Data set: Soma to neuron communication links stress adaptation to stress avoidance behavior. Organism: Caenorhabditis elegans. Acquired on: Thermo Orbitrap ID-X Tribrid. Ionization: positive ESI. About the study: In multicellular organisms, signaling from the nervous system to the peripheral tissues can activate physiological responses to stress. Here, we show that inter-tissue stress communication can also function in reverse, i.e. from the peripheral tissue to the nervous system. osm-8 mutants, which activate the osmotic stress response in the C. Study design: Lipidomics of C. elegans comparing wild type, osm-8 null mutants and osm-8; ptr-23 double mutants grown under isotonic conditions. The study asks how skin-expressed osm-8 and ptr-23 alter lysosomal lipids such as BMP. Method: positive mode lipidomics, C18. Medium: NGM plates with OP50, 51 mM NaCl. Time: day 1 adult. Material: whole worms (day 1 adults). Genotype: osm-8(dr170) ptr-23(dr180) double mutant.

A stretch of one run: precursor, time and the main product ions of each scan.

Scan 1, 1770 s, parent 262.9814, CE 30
strong (20-50%) at m/z 160.1490	59.0731	132.1382	143.9918.
very strong (above 50% of base peak) at m/z 104.9920.

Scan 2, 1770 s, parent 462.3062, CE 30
strong (20-50%) at m/z 97.0646	137.0950	239.1592	238.9901.
very strong (above 50% of base peak) at m/z 88.1118	99.0437	102.1269.

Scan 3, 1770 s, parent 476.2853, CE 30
strong (20-50%) at m/z 137.0591	224.1145	99.0437	102.1275	121.0421.
very strong (above 50% of base peak) at m/z 88.1121	97.0651.

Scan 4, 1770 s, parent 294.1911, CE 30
very strong (above 50% of base peak) at m/z 76.3537	193.5680	62.7727	73.3026.

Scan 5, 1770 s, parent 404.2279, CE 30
strong (20-50%) at m/z 97.0643	395.9171	115.0757.
very strong (above 50% of base peak) at m/z 88.1122.

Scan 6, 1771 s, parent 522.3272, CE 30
very strong (above 50% of base peak) at m/z 99.0438	97.0646	59.0606	438.4594	71.9851	88.1122	194.8548.

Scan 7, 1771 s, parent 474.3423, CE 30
strong (20-50%) at m/z 59.0605	295.2840	121.1012.
very strong (above 50% of base peak) at m/z 88.1120	158.1333.

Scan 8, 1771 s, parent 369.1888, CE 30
very strong (above 50% of base peak) at m/z 209.0795	60.6509	123.0804.

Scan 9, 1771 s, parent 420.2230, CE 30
strong (20-50%) at m/z 101.0594.
very strong (above 50% of base peak) at m/z 97.0646	99.0436	74.0964	124.9039.

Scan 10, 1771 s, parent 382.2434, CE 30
very strong (above 50% of base peak) at m/z 50.7205	97.0644	111.2015	82.4443	71.2434	64.4597.

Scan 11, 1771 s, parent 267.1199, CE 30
strong (20-50%) at m/z 193.0817	198.9549	260.0791.
very strong (above 50% of base peak) at m/z 267.1208.

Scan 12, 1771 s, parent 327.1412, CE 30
very strong (above 50% of base peak) at m/z 323.2755	265.0962	60.6683.
